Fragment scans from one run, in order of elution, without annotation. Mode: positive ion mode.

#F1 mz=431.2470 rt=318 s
136.9311 <100%>
201.0489 <96%>
281.1004 <93%>
107.0827 <80%>
262.8772 <78%>
157.0195 <76%>
201.1222 <76%>
107.0497 <74%>
145.1120 <74%>
237.0533 <73%>
203.0432 <71%>
365.2391 <70%>
125.0557 <63%>
263.0676 <63%>
177.1158 <62%>
279.1186 <62%>
160.0263 <60%>
181.0975 <60%>
215.0494 <60%>
343.1732 <59%>
131.0730 <57%>
203.1425 <57%>
298.1001 <57%>
165.0524 <56%>
183.0310 <56%>
185.0450 <56%>
204.1450 <55%>
379.0481 <52%>

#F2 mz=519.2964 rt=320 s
461.2522 <100%>
347.1793 <88%>
348.2830 <85%>
319.1011 <84%>
305.1470 <79%>
358.1383 <78%>
517.3281 <78%>
168.1036 <74%>
486.9160 <74%>
397.9533 <71%>
191.1146 <70%>
350.0643 <70%>
280.0766 <68%>
331.2158 <68%>
359.0993 <68%>
156.1054 <65%>
397.1755 <65%>
155.0803 <64%>
162.1022 <61%>
225.1371 <61%>
504.3677 <59%>
454.9019 <58%>
200.0143 <56%>
243.0812 <56%>
300.9067 <56%>
211.1026 <55%>
219.0925 <55%>
393.1127 <55%>

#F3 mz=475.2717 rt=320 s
197.1258 <100%>
414.1014 <68%>
292.0930 <66%>
188.1193 <65%>
189.0896 <62%>
441.2271 <61%>
140.9563 <59%>
335.9994 <59%>
111.1108 <57%>
318.0390 <57%>
355.2592 <57%>
250.1757 <56%>
315.1601 <56%>
316.1643 <55%>
410.7267 <55%>
469.8407 <55%>
251.0673 <54%>
331.1724 <53%>
359.1748 <53%>
124.0738 <52%>
327.9281 <52%>
136.0590 <51%>
217.9775 <51%>
331.1977 <51%>
329.1618 <50%>
358.8919 <50%>
179.1422 <49%>
199.1596 <49%>

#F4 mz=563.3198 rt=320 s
254.0180 <100%>
395.2305 <93%>
395.1593 <91%>
288.9350 <86%>
333.0983 <86%>
399.0180 <86%>
136.0427 <84%>
313.8789 <84%>
213.0547 <83%>
252.0679 <83%>
534.4033 <83%>
255.8515 <81%>
357.2049 <81%>
462.2363 <81%>
133.0648 <80%>
147.0844 <79%>
400.9006 <79%>
471.2523 <77%>
191.1008 <76%>
365.2196 <76%>
420.2759 <76%>
388.8784 <74%>
526.2958 <74%>
233.0621 <73%>
341.0856 <71%>
497.2596 <71%>
501.2540 <71%>
219.1308 <69%>

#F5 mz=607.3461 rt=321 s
238.1573 <100%>
111.0059 <94%>
433.1719 <93%>
349.1488 <91%>
524.0016 <88%>
379.2451 <85%>
184.0693 <79%>
343.1763 <78%>
355.1578 <78%>
591.3075 <78%>
431.0042 <76%>
449.1558 <76%>
515.0835 <76%>
569.3176 <76%>
605.3541 <76%>
445.8804 <74%>
173.1466 <72%>
331.2230 <72%>
297.8866 <71%>
304.9940 <71%>
370.8969 <71%>
435.9307 <71%>
470.2806 <71%>
321.1270 <69%>
447.1420 <69%>
552.7582 <69%>
227.0912 <68%>
245.0928 <66%>

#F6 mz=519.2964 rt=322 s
517.3001 <100%>
248.1368 <70%>
262.9219 <68%>
461.2533 <66%>
212.0942 <65%>
360.0880 <62%>
428.0592 <61%>
249.1787 <60%>
230.0005 <59%>
306.0967 <57%>
120.1244 <56%>
123.0760 <56%>
306.1559 <56%>
309.8582 <55%>
341.2252 <55%>
243.1742 <54%>
346.0913 <54%>
466.7741 <54%>
410.7104 <52%>
437.2115 <52%>
185.1287 <51%>
147.0891 <48%>
256.8966 <48%>
259.0158 <48%>
171.1153 <47%>
299.1451 <47%>
353.1503 <47%>
459.2460 <47%>

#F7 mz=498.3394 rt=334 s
104.1075 <100%>
184.0718 <48%>
498.3450 <30%>
227.0012 <25%>
423.2325 <24%>
162.1300 <21%>
277.9689 <21%>
263.1866 <19%>
435.1166 <19%>
211.0896 <18%>
258.1133 <18%>
291.1990 <18%>
107.9616 <17%>
137.0566 <17%>
237.9914 <17%>
159.1160 <16%>
463.2849 <16%>
254.1638 <16%>
233.2321 <16%>
124.9375 <15%>
208.0128 <15%>
191.0952 <15%>
230.0699 <15%>
237.1505 <15%>
239.2365 <15%>
147.0770 <14%>
180.9607 <14%>
213.0255 <14%>

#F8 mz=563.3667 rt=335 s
561.3749 <100%>
554.4623 <69%>
215.1307 <67%>
426.2328 <67%>
172.0928 <64%>
259.1245 <64%>
502.1349 <64%>
522.2716 <64%>
561.5422 <64%>
494.9940 <63%>
560.3581 <63%>
273.1389 <61%>
355.2401 <60%>
498.3203 <58%>
561.1649 <58%>
107.9615 <57%>
289.9234 <57%>
310.1909 <57%>
539.2767 <57%>
297.1861 <56%>
213.1271 <54%>
300.9064 <54%>
560.8755 <54%>
424.0989 <53%>
207.1325 <52%>
523.1998 <52%>
309.1193 <51%>
173.0784 <49%>

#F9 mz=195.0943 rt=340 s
121.0281 <100%>
93.0333 <36%>
95.0486 <28%>
96.0543 <24%>
149.0580 <22%>
158.9656 <16%>
182.0682 <15%>
122.0261 <13%>
122.0450 <13%>
140.9540 <13%>
118.0440 <12%>
120.9548 <12%>
139.0443 <12%>
139.0748 <11%>
138.9622 <10%>
165.0191 <10%>
122.9216 <8%>
111.0396 <6%>

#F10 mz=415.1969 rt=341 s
119.0854 <100%>
107.0865 <32%>
120.0867 <25%>
167.0678 <15%>
178.0064 <15%>
294.1609 <15%>
378.2803 <14%>
107.1009 <14%>
228.1388 <14%>
186.0639 <13%>
205.0155 <12%>
336.2362 <12%>
99.0449 <12%>
175.1161 <12%>
111.0414 <11%>
188.9169 <11%>
244.9773 <11%>
375.2209 <11%>
137.1288 <11%>
331.1973 <11%>
273.1849 <11%>
161.1002 <10%>
192.0757 <10%>
269.1866 <10%>
395.9465 <10%>
120.0523 <10%>
125.1222 <10%>
257.1867 <10%>

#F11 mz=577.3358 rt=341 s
449.2862 <100%>
308.6890 <86%>
348.1897 <85%>
483.2949 <83%>
207.0981 <79%>
140.9585 <78%>
276.1600 <76%>
205.0473 <75%>
387.1218 <75%>
278.1213 <73%>
249.2194 <71%>
139.0746 <70%>
369.1777 <70%>
133.0853 <69%>
184.0708 <68%>
319.1825 <66%>
379.1246 <66%>
414.2913 <66%>
497.2013 <66%>
253.0987 <64%>
409.0742 <64%>
461.1453 <64%>
119.0861 <62%>
471.2907 <62%>
279.0847 <60%>
428.0753 <60%>
281.2299 <59%>
167.0755 <58%>

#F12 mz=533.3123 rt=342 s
118.0827 <100%>
291.0291 <97%>
366.9517 <95%>
335.1569 <82%>
495.2663 <82%>
209.1336 <79%>
467.3242 <77%>
516.2897 <77%>
375.1862 <76%>
291.1513 <73%>
200.1042 <72%>
259.0604 <72%>
350.2091 <72%>
469.2795 <72%>
207.0981 <70%>
243.0871 <69%>
241.1981 <68%>
474.2895 <68%>
313.7164 <65%>
193.1253 <63%>
147.1131 <59%>
176.9883 <59%>
177.0862 <58%>
266.1066 <58%>
497.2280 <56%>
499.2848 <56%>
375.2171 <55%>
408.8448 <54%>

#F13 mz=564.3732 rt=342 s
561.8835 <100%>
561.3853 <85%>
562.3801 <59%>
518.3720 <30%>
227.0850 <26%>
522.6901 <26%>
189.1578 <24%>
554.3170 <24%>
192.1033 <24%>
536.3644 <24%>
546.2546 <24%>
379.1828 <23%>
434.0874 <23%>
523.5276 <23%>
204.1035 <22%>
521.2712 <22%>
408.7603 <22%>
226.9511 <21%>
251.1364 <21%>
544.2981 <21%>
365.2002 <21%>
427.2473 <21%>
478.2418 <20%>
523.1998 <20%>
200.9525 <20%>
436.2961 <19%>
312.1462 <19%>
561.5091 <19%>

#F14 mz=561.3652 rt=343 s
343.2130 <100%>
373.1960 <94%>
552.8888 <88%>
280.0897 <87%>
334.1739 <86%>
472.1898 <85%>
540.7242 <85%>
389.2313 <82%>
154.0928 <81%>
482.2586 <81%>
225.1846 <78%>
243.1989 <78%>
147.0770 <77%>
551.3083 <76%>
559.2842 <76%>
247.1595 <74%>
558.8243 <73%>
290.2182 <72%>
293.1276 <72%>
316.0366 <72%>
552.8514 <72%>
265.1822 <71%>
485.2745 <71%>
319.1861 <67%>
203.0654 <65%>
525.2548 <65%>
184.0740 <63%>
159.1109 <62%>

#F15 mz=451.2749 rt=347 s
326.2694 <100%>
327.2682 <66%>
184.0741 <31%>
123.1113 <21%>
126.0341 <19%>
235.0929 <19%>
239.1349 <18%>
121.1013 <18%>
225.1617 <18%>
386.1046 <18%>
183.1199 <17%>
391.1972 <17%>
407.2251 <17%>
277.1798 <17%>
451.2709 <16%>
101.0634 <16%>
279.1913 <16%>
149.0555 <15%>
152.9684 <15%>
249.1630 <15%>
361.2369 <15%>
449.2823 <15%>
138.9714 <15%>
145.0926 <15%>
215.0578 <15%>
290.0659 <15%>
264.2758 <14%>
97.0998 <14%>

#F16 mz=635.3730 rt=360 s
320.2502 <100%>
484.2195 <49%>
586.0211 <49%>
515.1746 <47%>
120.9439 <43%>
139.1171 <42%>
97.0646 <40%>
608.2840 <38%>
247.0474 <38%>
111.0459 <37%>
184.0703 <37%>
185.0747 <37%>
197.0282 <37%>
166.0818 <36%>
266.1852 <36%>
318.3695 <36%>
344.1249 <36%>
539.4673 <36%>
550.8282 <36%>
281.0836 <34%>
306.1389 <34%>
549.2226 <34%>
215.1457 <33%>
337.0366 <33%>
423.9809 <33%>
243.0535 <32%>
342.2299 <32%>
379.1487 <32%>

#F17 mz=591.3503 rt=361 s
184.0717 <100%>
359.1786 <71%>
342.3770 <67%>
588.3402 <67%>
433.7149 <64%>
391.2722 <61%>
533.2769 <61%>
530.2984 <60%>
550.2954 <59%>
151.0424 <58%>
303.1826 <58%>
352.1041 <58%>
411.1706 <58%>
106.0492 <57%>
213.0431 <57%>
573.2565 <57%>
280.2632 <55%>
443.3167 <55%>
337.1313 <54%>
423.2228 <53%>
589.8328 <53%>
204.1106 <51%>
452.1302 <51%>
575.1450 <51%>
545.7437 <50%>
401.1996 <49%>
481.8048 <49%>
533.7044 <48%>

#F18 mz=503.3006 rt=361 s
201.1711 <100%>
501.3144 <78%>
133.0350 <72%>
226.9324 <67%>
121.1014 <65%>
442.3158 <65%>
261.2499 <64%>
418.9185 <64%>
130.9999 <62%>
242.1358 <62%>
346.1804 <62%>
365.0752 <62%>
437.1743 <61%>
463.2744 <61%>
123.1158 <58%>
184.0724 <58%>
434.2787 <58%>
259.2049 <57%>
347.0882 <57%>
115.0768 <55%>
327.1934 <55%>
376.2206 <55%>
275.1559 <54%>
207.0583 <53%>
227.1033 <52%>
259.1601 <52%>
286.0567 <52%>
427.2364 <52%>

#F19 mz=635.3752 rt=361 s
455.0251 <100%>
334.2378 <97%>
316.2387 <86%>
197.1398 <83%>
262.9124 <83%>
632.3970 <83%>
219.1309 <80%>
407.2156 <78%>
451.7410 <78%>
239.1474 <76%>
357.0996 <74%>
431.2028 <74%>
207.0650 <72%>
185.0827 <71%>
435.7648 <71%>
583.8113 <70%>
226.9534 <68%>
234.1115 <68%>
184.0725 <67%>
129.0755 <66%>
592.2519 <66%>
320.2595 <64%>
525.7026 <63%>
341.1584 <62%>
525.4197 <62%>
612.3938 <62%>
345.0150 <61%>
349.2196 <61%>

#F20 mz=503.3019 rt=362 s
260.1417 <100%>
177.0920 <73%>
299.1683 <58%>
165.0525 <50%>
303.8452 <48%>
395.2827 <48%>
324.1232 <48%>
135.1161 <47%>
184.0713 <47%>
104.1032 <46%>
178.0919 <45%>
317.1653 <44%>
204.0569 <42%>
194.9999 <41%>
405.2684 <40%>
171.1364 <40%>
173.0998 <39%>
391.2846 <39%>
201.1280 <38%>
266.1236 <38%>
399.1658 <38%>
195.1111 <37%>
223.0758 <37%>
392.1157 <37%>
476.1564 <37%>
202.1057 <36%>
320.1192 <36%>
123.1138 <36%>

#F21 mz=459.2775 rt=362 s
184.0717 <100%>
259.1723 <100%>
271.1239 <74%>
211.1074 <69%>
312.9070 <69%>
127.1116 <66%>
249.0913 <64%>
311.1880 <64%>
449.2959 <63%>
245.1806 <61%>
381.3027 <61%>
179.1025 <59%>
192.1011 <58%>
201.0969 <58%>
121.1038 <57%>
163.9880 <57%>
325.0949 <56%>
91.0551 <55%>
123.0895 <55%>
249.9306 <55%>
225.1285 <53%>
247.1133 <53%>
304.1923 <53%>
371.2580 <53%>
315.0829 <52%>
193.0982 <51%>
204.9335 <51%>
209.1371 <51%>

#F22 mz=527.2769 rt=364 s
467.2397 <100%>
104.1076 <52%>
468.2376 <33%>
451.2407 <32%>
483.2587 <30%>
184.0731 <26%>
135.0860 <24%>
248.0715 <23%>
223.0907 <22%>
216.1190 <21%>
324.9909 <21%>
159.1214 <20%>
230.1610 <20%>
399.2493 <20%>
267.2807 <20%>
402.1016 <20%>
465.2379 <20%>
279.1952 <19%>
509.2970 <19%>
245.1494 <18%>
129.0553 <18%>
289.1149 <18%>
182.1141 <18%>
293.1762 <17%>
439.6752 <17%>
469.2484 <17%>
481.3251 <17%>
484.3820 <17%>

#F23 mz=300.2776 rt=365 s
240.2701 <100%>
241.2722 <26%>
161.0954 <20%>
147.9885 <18%>
121.1037 <17%>
236.9368 <17%>
140.9209 <16%>
186.1348 <16%>
199.2187 <16%>
209.1254 <14%>
205.1270 <14%>
157.0219 <14%>
173.0499 <14%>
145.0592 <13%>
168.0341 <13%>
243.1093 <13%>
111.1172 <13%>
109.1020 <12%>
168.0650 <12%>
169.0961 <11%>
178.0041 <11%>
238.9598 <11%>
111.0794 <11%>
129.0665 <11%>
98.9757 <10%>
283.0121 <10%>
195.1193 <10%>
271.0778 <9%>

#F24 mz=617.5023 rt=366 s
320.2541 <100%>
321.2561 <34%>
319.2362 <15%>
322.2624 <12%>
615.4168 <12%>
315.2615 <11%>
596.2449 <11%>
173.1128 <11%>
158.9606 <11%>
298.0896 <10%>
590.8146 <10%>
173.0787 <10%>
323.2278 <10%>
397.2433 <10%>
316.2188 <10%>
562.4301 <9%>
478.1252 <9%>
437.2868 <9%>
184.0667 <9%>
342.8855 <8%>
399.2280 <8%>
430.1003 <8%>
157.1017 <8%>
261.0378 <8%>
262.9351 <8%>
477.3596 <8%>
318.2435 <8%>
614.8195 <8%>

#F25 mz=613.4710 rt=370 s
320.2539 <100%>
316.2234 <37%>
318.2336 <14%>
317.2239 <12%>
184.0674 <9%>
551.2999 <8%>
313.1990 <8%>
190.1393 <7%>
441.7553 <6%>
611.2570 <6%>
435.2666 <6%>
457.0526 <6%>
578.2900 <6%>
221.1181 <6%>
268.9717 <6%>
194.9997 <6%>
349.2651 <6%>
321.2705 <6%>
242.1390 <5%>
449.1098 <5%>
290.0967 <5%>
293.1315 <5%>
203.0913 <5%>
259.0416 <5%>
434.6689 <5%>
434.2541 <5%>
218.1040 <5%>
453.1339 <5%>

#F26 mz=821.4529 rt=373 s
289.1527 <100%>
555.3136 <15%>
307.1642 <12%>
784.4331 <10%>
449.0424 <8%>
463.2727 <8%>
289.0503 <8%>
697.9325 <7%>
819.8563 <7%>
397.2354 <7%>
645.2894 <7%>
226.9385 <7%>
262.0775 <7%>
516.0873 <7%>
497.3196 <7%>
311.9218 <6%>
759.3262 <6%>
216.9095 <6%>
740.3997 <6%>
326.9020 <6%>
477.8467 <6%>
320.2507 <6%>
349.0786 <6%>
636.8945 <6%>
107.9596 <6%>
290.1541 <6%>
482.3520 <6%>
293.0089 <6%>

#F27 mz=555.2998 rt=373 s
289.1530 <100%>
233.0888 <27%>
290.1549 <11%>
184.0723 <10%>
177.0306 <8%>
307.1604 <8%>
104.1076 <7%>
291.1528 <7%>
459.2431 <5%>
255.0844 <4%>
501.2830 <4%>
439.7528 <4%>
353.1721 <4%>
289.2051 <4%>
553.3267 <4%>
234.0917 <4%>
247.2438 <4%>
289.2322 <4%>
308.1574 <4%>
474.2587 <4%>
518.3190 <4%>
242.2715 <3%>
291.1978 <3%>
268.8372 <3%>
400.6846 <3%>
510.3195 <3%>
165.0493 <3%>
410.2178 <3%>

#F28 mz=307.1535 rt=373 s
104.1066 <100%>
162.9448 <58%>
184.0746 <41%>
136.9341 <39%>
112.9875 <29%>
121.0223 <28%>
240.0926 <27%>
190.9629 <26%>
114.9890 <26%>
171.1124 <25%>
130.0266 <24%>
115.0232 <24%>
163.0230 <22%>
192.9567 <22%>
189.0481 <22%>
222.1189 <22%>
236.9821 <22%>
116.9844 <21%>
155.0402 <21%>
296.2054 <21%>
181.0193 <21%>
150.0141 <20%>
233.0859 <20%>
254.9890 <20%>
180.9570 <19%>
221.1293 <19%>
248.0706 <19%>
133.1036 <19%>

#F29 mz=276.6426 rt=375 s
184.0740 <100%>
104.1071 <69%>
112.9912 <36%>
236.9887 <29%>
199.0696 <25%>
192.9495 <24%>
158.0366 <23%>
198.9698 <23%>
186.0776 <21%>
163.9545 <18%>
139.9185 <18%>
246.0502 <18%>
125.0016 <18%>
241.0035 <18%>
171.0710 <18%>
130.9994 <17%>
243.0066 <17%>
256.0105 <17%>
105.1105 <17%>
165.0572 <17%>
258.0431 <17%>
197.1285 <16%>
139.0324 <16%>
147.1181 <16%>
161.0245 <16%>
184.0998 <16%>
253.1020 <16%>
130.9816 <15%>

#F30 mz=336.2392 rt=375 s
220.1289 <100%>
221.1346 <23%>
184.0705 <23%>
104.1070 <23%>
150.0728 <19%>
112.9919 <18%>
95.0859 <16%>
147.1132 <16%>
205.1581 <16%>
107.0516 <15%>
109.0956 <14%>
205.0327 <14%>
239.1595 <14%>
105.0726 <14%>
108.0401 <14%>
192.0483 <13%>
210.9971 <13%>
234.1387 <13%>
197.0112 <13%>
125.0033 <12%>
150.0886 <12%>
228.9724 <12%>
221.0024 <12%>
317.2053 <12%>
136.9308 <12%>
296.3188 <12%>
137.0752 <11%>
134.0975 <11%>

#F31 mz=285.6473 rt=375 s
184.0717 <100%>
104.1071 <48%>
136.9279 <27%>
162.9484 <24%>
247.1252 <22%>
258.0365 <19%>
254.9872 <18%>
174.0722 <18%>
180.9588 <17%>
121.9130 <16%>
135.9173 <16%>
279.6936 <16%>
240.0297 <16%>
112.9908 <15%>
95.0876 <14%>
124.9965 <13%>
130.9976 <13%>
141.0342 <13%>
184.1119 <13%>
139.0066 <13%>
192.9575 <13%>
165.0279 <12%>
235.0837 <12%>
236.9884 <12%>
246.9813 <12%>
268.1462 <12%>
166.0637 <12%>
250.0402 <12%>

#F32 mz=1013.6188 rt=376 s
518.3186 <100%>
104.1062 <57%>
519.3099 <49%>
184.0687 <19%>
654.1608 <17%>
307.1212 <16%>
482.3812 <16%>
518.6985 <14%>
513.3550 <14%>
459.2714 <14%>
521.3237 <14%>
226.9472 <14%>
490.2590 <13%>
748.3369 <13%>
849.1917 <13%>
497.3432 <12%>
549.3244 <12%>
557.3577 <12%>
580.3011 <12%>
496.3361 <12%>
812.3676 <12%>
459.2372 <11%>
519.3836 <11%>
624.8620 <11%>
554.2938 <11%>
731.0923 <11%>
784.2369 <10%>
963.9001 <10%>

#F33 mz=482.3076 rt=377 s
310.3113 <100%>
311.3110 <21%>
104.1052 <20%>
184.0691 <11%>
219.0517 <9%>
194.0535 <8%>
157.0994 <8%>
312.3174 <8%>
436.2309 <8%>
465.3069 <7%>
439.2939 <7%>
261.1571 <7%>
295.1354 <7%>
243.0506 <7%>
472.3555 <7%>
239.0709 <7%>
260.0455 <7%>
273.1430 <7%>
310.3517 <7%>
209.0163 <6%>
211.0641 <6%>
328.3361 <6%>
134.9981 <6%>
203.0064 <6%>
294.9508 <6%>
340.2817 <6%>
352.2018 <6%>
416.2229 <6%>

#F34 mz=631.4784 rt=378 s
318.2381 <100%>
319.2399 <20%>
320.2489 <17%>
336.2459 <15%>
184.0726 <7%>
316.2254 <7%>
452.3538 <6%>
165.1005 <6%>
250.1226 <6%>
183.0580 <6%>
317.1140 <6%>
414.9814 <5%>
379.7034 <5%>
456.1813 <5%>
479.2665 <5%>
263.2421 <5%>
337.6912 <5%>
449.2285 <5%>
217.1178 <5%>
461.7153 <5%>
525.2290 <5%>
284.0177 <5%>
357.1416 <5%>
281.9487 <5%>
178.1291 <4%>
459.2346 <4%>
104.1062 <4%>
195.1362 <4%>

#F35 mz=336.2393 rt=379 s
220.1287 <100%>
108.0418 <34%>
221.1357 <29%>
136.0706 <24%>
234.1510 <19%>
201.0435 <18%>
95.0352 <17%>
244.1317 <17%>
123.0410 <16%>
194.0092 <16%>
122.0595 <15%>
238.1518 <15%>
316.8838 <15%>
316.1155 <14%>
139.0070 <14%>
188.0597 <14%>
318.2433 <14%>
94.0273 <14%>
266.1401 <14%>
163.0745 <13%>
179.0494 <13%>
137.0966 <13%>
195.0195 <12%>
124.0630 <12%>
141.0204 <12%>
158.9608 <12%>
206.1234 <12%>
242.2757 <12%>

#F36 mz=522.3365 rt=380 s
184.0729 <100%>
185.0797 <20%>
162.9780 <12%>
409.2166 <12%>
104.1085 <11%>
175.0746 <11%>
261.0222 <11%>
260.1131 <11%>
314.2863 <11%>
204.0542 <11%>
264.1212 <11%>
397.2797 <11%>
462.3530 <11%>
222.0636 <10%>
479.0795 <10%>
254.0694 <10%>
477.2471 <10%>
380.2816 <10%>
435.2176 <10%>
189.0845 <9%>
237.1547 <9%>
318.2510 <9%>
404.2037 <9%>
504.2527 <9%>
158.9684 <9%>
211.0642 <9%>
342.0685 <9%>
336.2569 <9%>

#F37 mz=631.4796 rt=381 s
318.2388 <100%>
445.2730 <25%>
319.2432 <23%>
485.1987 <21%>
184.0808 <19%>
321.2843 <15%>
482.3550 <14%>
574.2886 <14%>
588.2891 <14%>
215.1106 <13%>
472.3032 <12%>
194.1170 <12%>
336.2503 <12%>
381.1974 <12%>
606.2878 <12%>
523.7881 <12%>
230.9283 <11%>
165.1112 <11%>
447.2586 <11%>
468.7503 <11%>
490.2332 <11%>
493.8576 <11%>
495.2163 <11%>
265.0531 <11%>
396.7001 <11%>
446.3895 <11%>
409.0670 <11%>
468.8106 <10%>

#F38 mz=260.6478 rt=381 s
104.1071 <100%>
184.0728 <75%>
162.9464 <63%>
112.9919 <55%>
136.9293 <49%>
192.9559 <46%>
180.9565 <39%>
210.9673 <37%>
228.9796 <35%>
198.9675 <28%>
124.9990 <27%>
222.0143 <21%>
118.9192 <21%>
139.0292 <20%>
130.9999 <16%>
239.0199 <16%>
130.0224 <15%>
105.1095 <15%>
154.9427 <15%>
240.0356 <15%>
258.0378 <12%>
166.0638 <12%>
208.0009 <11%>
158.0361 <10%>
180.0224 <10%>
232.0304 <10%>
226.0159 <8%>
163.9446 <8%>

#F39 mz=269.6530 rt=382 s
162.9429 <100%>
104.1051 <76%>
210.9672 <74%>
192.9581 <73%>
198.9743 <72%>
184.0734 <66%>
148.0320 <53%>
229.1262 <51%>
158.0385 <49%>
216.9846 <49%>
112.9971 <48%>
140.1564 <48%>
98.9838 <47%>
228.9829 <43%>
241.0052 <43%>
150.0413 <41%>
201.9413 <41%>
196.9359 <41%>
199.9355 <39%>
207.9986 <39%>
109.0998 <38%>
214.9498 <37%>
139.0349 <36%>
121.0160 <35%>
130.9977 <35%>
258.0335 <33%>
222.9935 <32%>
118.9144 <32%>

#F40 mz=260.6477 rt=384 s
184.0740 <100%>
104.1073 <96%>
210.9673 <62%>
180.9563 <58%>
136.9349 <55%>
139.0277 <49%>
192.9539 <46%>
112.9913 <42%>
154.9413 <42%>
174.9434 <41%>
158.0438 <34%>
171.0631 <33%>
214.9586 <31%>
125.0007 <30%>
254.9926 <29%>
118.9218 <28%>
196.9469 <27%>
152.0418 <27%>
192.9982 <27%>
149.0312 <26%>
226.0121 <26%>
149.0093 <26%>
167.9462 <25%>
131.0031 <24%>
105.1105 <24%>
162.9458 <23%>
166.0636 <23%>
198.9651 <23%>

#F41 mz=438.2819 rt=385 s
266.2846 <100%>
267.2887 <30%>
284.2961 <26%>
184.0735 <13%>
189.1937 <9%>
311.1516 <8%>
159.1174 <8%>
179.0997 <7%>
246.0973 <7%>
133.1067 <7%>
235.1542 <7%>
364.2675 <7%>
324.2196 <7%>
361.2551 <7%>
251.1778 <7%>
141.0709 <7%>
153.0523 <7%>
188.0485 <7%>
251.1463 <7%>
347.2589 <7%>
357.9465 <7%>
249.1664 <6%>
195.1137 <6%>
264.1887 <6%>
124.1249 <6%>
199.1457 <6%>
229.1564 <6%>
261.0539 <6%>

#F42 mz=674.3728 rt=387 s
184.0711 <100%>
616.3166 <35%>
671.4384 <24%>
615.3333 <22%>
491.3281 <22%>
618.3315 <21%>
465.2583 <17%>
318.2526 <17%>
227.0195 <17%>
617.3077 <17%>
437.2870 <16%>
124.9978 <15%>
360.8782 <15%>
405.1160 <15%>
147.1159 <15%>
184.1041 <15%>
306.1111 <15%>
191.1038 <15%>
664.7460 <15%>
171.1181 <14%>
479.3185 <14%>
663.8125 <14%>
664.3356 <14%>
504.3638 <14%>
482.3720 <14%>
489.3041 <14%>
366.0534 <14%>
395.3022 <14%>

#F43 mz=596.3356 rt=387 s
184.0731 <100%>
189.0771 <12%>
310.3104 <12%>
185.0770 <6%>
104.1088 <5%>
116.0438 <4%>
121.1036 <4%>
236.1715 <4%>
391.2015 <4%>
455.3607 <4%>
417.2380 <4%>
537.3105 <4%>
142.0477 <4%>
285.2428 <3%>
445.2758 <3%>
260.0708 <3%>
172.0643 <3%>
252.9852 <3%>
331.2703 <3%>
183.8367 <3%>
486.3148 <3%>
109.0251 <3%>
246.9597 <3%>
312.3085 <3%>
543.2130 <3%>
245.0587 <3%>
507.2145 <3%>
509.1751 <3%>

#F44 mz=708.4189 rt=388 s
184.0738 <100%>
185.0767 <13%>
482.3416 <10%>
581.1938 <7%>
428.2161 <7%>
546.6602 <7%>
377.2675 <7%>
648.3666 <7%>
228.0641 <7%>
706.4446 <7%>
170.9697 <6%>
285.0681 <6%>
314.1788 <6%>
104.1051 <6%>
334.0471 <6%>
124.9955 <6%>
552.6323 <6%>
147.0168 <6%>
351.1750 <6%>
183.9177 <6%>
158.1261 <6%>
289.1502 <6%>
318.6712 <6%>
482.3686 <6%>
305.0846 <6%>
461.2304 <6%>
395.6542 <6%>
410.0657 <6%>

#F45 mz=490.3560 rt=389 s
104.1061 <100%>
132.1010 <86%>
488.3538 <55%>
219.2045 <50%>
251.1210 <50%>
342.1524 <47%>
195.1192 <46%>
190.0815 <45%>
222.0897 <45%>
171.0242 <44%>
281.0667 <44%>
185.0758 <43%>
380.1023 <43%>
104.1315 <42%>
131.0865 <41%>
259.0341 <41%>
189.1608 <40%>
298.1582 <40%>
184.0775 <40%>
292.9951 <40%>
339.0195 <40%>
163.9445 <39%>
197.0169 <39%>
465.2063 <39%>
198.9603 <38%>
334.2326 <38%>
355.2873 <38%>
371.2728 <38%>

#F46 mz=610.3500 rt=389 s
184.0736 <100%>
553.2877 <26%>
554.2955 <11%>
117.0407 <10%>
200.9546 <10%>
185.0749 <9%>
551.3884 <8%>
107.0867 <8%>
240.0901 <8%>
117.0665 <7%>
608.3964 <7%>
158.9630 <7%>
435.2604 <7%>
186.0750 <7%>
318.2024 <7%>
325.1375 <7%>
423.1614 <7%>
468.2912 <7%>
550.3281 <7%>
168.0753 <6%>
310.3015 <6%>
362.9375 <6%>
378.2576 <6%>
433.6610 <6%>
464.0652 <6%>
597.4650 <6%>
427.3351 <6%>
203.0912 <6%>

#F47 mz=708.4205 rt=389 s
184.0724 <100%>
186.0750 <11%>
124.9987 <10%>
358.1949 <9%>
628.4295 <8%>
132.1024 <7%>
336.2002 <7%>
672.2682 <7%>
299.1074 <7%>
566.1977 <7%>
216.9650 <7%>
627.1031 <7%>
692.4592 <7%>
177.1183 <6%>
147.1182 <6%>
252.2671 <6%>
233.0956 <6%>
521.0359 <6%>
190.0184 <6%>
253.0421 <6%>
681.7806 <6%>
195.0636 <6%>
277.1733 <6%>
445.2654 <6%>
700.4001 <6%>
363.2750 <6%>
539.3005 <6%>
653.3574 <6%>

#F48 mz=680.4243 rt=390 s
184.0723 <100%>
680.4246 <10%>
104.1073 <8%>
296.0245 <6%>
350.0979 <6%>
580.3831 <6%>
646.4597 <6%>
185.0792 <5%>
438.6944 <5%>
273.1393 <5%>
511.2878 <5%>
519.3474 <5%>
624.5143 <5%>
326.0856 <4%>
616.3500 <4%>
132.1001 <4%>
283.0119 <4%>
607.3905 <4%>
487.2631 <4%>
504.3141 <4%>
623.3193 <4%>
674.1684 <4%>
498.3476 <4%>
588.7168 <4%>
482.3204 <4%>
543.3010 <4%>
644.4198 <4%>
257.1328 <4%>

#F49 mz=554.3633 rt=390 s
184.0726 <100%>
361.6874 <12%>
427.0801 <10%>
203.0146 <9%>
514.0861 <9%>
149.1261 <9%>
160.0634 <9%>
104.1070 <9%>
426.0731 <9%>
336.1601 <8%>
289.1508 <8%>
253.0674 <8%>
397.7272 <8%>
461.2229 <8%>
402.3006 <8%>
482.3161 <7%>
197.0923 <7%>
385.1865 <7%>
472.3981 <7%>
492.3857 <7%>
499.3255 <7%>
185.0723 <7%>
262.1450 <7%>
297.1384 <7%>
166.1176 <7%>
436.9995 <7%>
199.0698 <7%>
451.2463 <7%>

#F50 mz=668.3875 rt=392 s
184.0727 <100%>
185.0742 <18%>
104.1093 <11%>
607.3009 <6%>
666.4100 <6%>
320.2470 <5%>
186.0762 <5%>
339.2900 <5%>
416.2102 <5%>
179.0704 <5%>
98.9845 <5%>
174.1066 <4%>
340.6963 <4%>
200.9612 <4%>
518.7581 <4%>
630.3470 <4%>
291.0873 <4%>
278.1119 <4%>
248.9434 <4%>
411.3241 <4%>
320.2720 <4%>
354.9556 <4%>
301.1278 <4%>
315.1179 <4%>
341.0747 <4%>
665.4471 <4%>
527.1457 <4%>
529.9274 <4%>

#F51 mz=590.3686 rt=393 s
184.0709 <100%>
531.3005 <55%>
407.3111 <52%>
529.2975 <50%>
413.3006 <50%>
545.3002 <44%>
472.3505 <41%>
588.3657 <35%>
104.1062 <35%>
188.1005 <33%>
189.0762 <33%>
279.0622 <32%>
132.1013 <31%>
323.2489 <29%>
237.0320 <29%>
465.2628 <29%>
436.2267 <28%>
105.1128 <28%>
535.1958 <28%>
314.3062 <27%>
330.9412 <27%>
469.2679 <27%>
532.3030 <27%>
205.0816 <26%>
313.2662 <26%>
352.1718 <26%>
467.2610 <26%>
532.3203 <26%>

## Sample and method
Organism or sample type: Acropora yongei
Instrument: maXis
Study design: Acropora yongei corals were examined for changes in platelet-activating factor (PAF) and related lipids under tissue growth, shading versus higher UV light, and competitive interactions.
Material: coral tissue extract
Extract: 70% methanol
Method: C18 UPLC, positive ESI, maXis Q-TOF
Study: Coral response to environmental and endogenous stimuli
